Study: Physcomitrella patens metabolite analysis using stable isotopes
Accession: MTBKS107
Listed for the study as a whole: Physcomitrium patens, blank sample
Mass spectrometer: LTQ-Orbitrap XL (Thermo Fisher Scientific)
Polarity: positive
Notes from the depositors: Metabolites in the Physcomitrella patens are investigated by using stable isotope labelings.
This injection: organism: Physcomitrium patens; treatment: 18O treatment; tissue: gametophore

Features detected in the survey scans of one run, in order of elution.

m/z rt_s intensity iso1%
361.274 2900 3.3e4 21
428.239 2900 2.2e4 31
750.479 2900 2.1e4 45
826.516 2900 1.8e4 45
832.594 2902 6.8e4 56
546.401 2902 3.0e4 29
497.311 2902 2.2e4 29
724.464 2910 1.5e5 42
689.427 2910 1.2e5 40
527.374 2910 1.0e5 33
729.420 2910 2.6e4 38
594.377 2919 5.9e4 30
568.428 2919 4.5e4 39
502.374 2919 2.4e4 19
660.541 2919 2.4e4 36
746.448 2919 1.7e4 47
660.432 2927 4.9e4 39
920.631 2927 1.8e4 -
284.295 2938 3.3e4 15
769.487 2952 9.3e4 44
785.461 2952 5.1e4 46
567.441 2952 3.3e4 40
722.448 2954 1.1e5 41
705.421 2954 1.0e5 39
778.547 2954 9.9e4 48
729.494 2954 5.4e4 48
738.479 2954 2.4e4 35
792.563 2954 2.3e4 45
307.227 2954 2.2e4 24
543.368 2954 1.9e4 28
1041.780 2954 1.9e4 71
727.403 2954 1.8e4 -
831.574 2954 1.7e4 -
1121.642 2968 2.7e4 68
310.311 2973 4.1e4 18
802.555 2973 3.5e4 34
403.232 2973 1.8e4 -
639.499 2981 1.4e5 42
783.541 2981 1.7e4 49
801.552 2983 6.9e4 -
309.243 2983 6.5e4 18
963.605 2983 3.7e4 63
409.274 2983 2.1e4 25
1027.801 2983 2.0e4 -
789.492 2986 1.6e5 -
733.526 2986 1.2e5 45
337.274 2986 9.5e4 20
835.605 2986 5.7e4 48
630.510 2986 4.5e4 47
551.425 2986 2.4e4 42
411.278 2986 1.9e4 23
810.574 2986 1.8e4 -
571.473 2988 1.3e5 39
1045.811 2988 3.3e4 75
852.620 2988 1.7e4 59
506.254 2994 1.2e5 31
520.270 2994 1.2e5 27
489.228 2994 9.0e4 29
771.572 2994 4.9e4 -
534.286 2994 3.9e4 38
427.358 2994 3.5e4 -
838.605 2994 2.9e4 46
576.296 2994 1.7e4 -
773.518 2999 1.4e5 43
790.495 2999 7.2e4 15
821.589 2999 3.6e4 48
447.384 2999 1.8e4 32
776.233 3001 4.1e4 64
660.433 3001 1.9e4 39
715.443 3004 1.7e5 43
553.390 3004 1.1e5 35
700.464 3012 4.4e4 42
502.411 3012 3.2e4 24
480.158 3020 7.1e4 22
445.121 3020 4.9e4 23
371.102 3020 4.3e4 20
223.064 3020 3.7e4 -
297.083 3020 3.1e4 -
501.087 3020 2.3e4 -
796.595 3023 1.6e5 49
617.515 3023 3.0e4 50
691.443 3028 1.0e5 41
529.390 3028 7.9e4 31
740.496 3028 1.7e4 43
985.588 3034 2.1e4 66
639.499 3037 6.9e4 41
762.480 3037 2.5e4 46
335.259 3037 2.4e4 20
913.590 3037 2.2e4 64
963.605 3037 2.1e4 54
569.385 3040 5.3e4 35
753.420 3040 3.7e4 58
769.394 3040 2.1e4 46
713.427 3045 2.0e4 42
935.572 3048 3.1e4 51
702.507 3057 2.4e4 -
700.464 3057 2.3e4 37
658.526 3060 1.9e4 35
707.437 3065 1.5e5 41
729.419 3065 3.3e4 45
